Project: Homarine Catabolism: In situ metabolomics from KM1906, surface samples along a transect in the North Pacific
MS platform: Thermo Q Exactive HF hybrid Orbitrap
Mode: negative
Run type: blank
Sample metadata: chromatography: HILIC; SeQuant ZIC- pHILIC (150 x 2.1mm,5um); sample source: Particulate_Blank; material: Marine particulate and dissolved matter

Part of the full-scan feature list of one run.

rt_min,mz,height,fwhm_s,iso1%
21.23,148.051,7.9e5,42,-
21.23,134.035,6.9e5,17,-
21.23,130.040,4.6e5,12,-
21.23,86.024,4.0e5,17,-
21.23,162.066,3.4e5,14,-
21.23,189.078,3.3e5,9,-
21.26,61.017,4.2e5,6,-
21.28,91.029,7.5e5,12,-
21.28,116.927,3.6e5,30,-
21.32,133.984,7.8e5,24,-
21.47,83.024,9.1e5,5,-
21.53,61.987,7.6e5,8,-
21.58,91.029,8.8e5,14,-
21.61,122.035,5.4e5,5,-
21.61,66.009,4.2e5,5,-
21.66,61.987,7.9e5,5,-
21.69,122.035,5.5e5,6,-
21.85,134.981,8.5e5,27,-
21.85,61.987,8.1e5,12,-
21.88,122.035,4.5e5,5,-
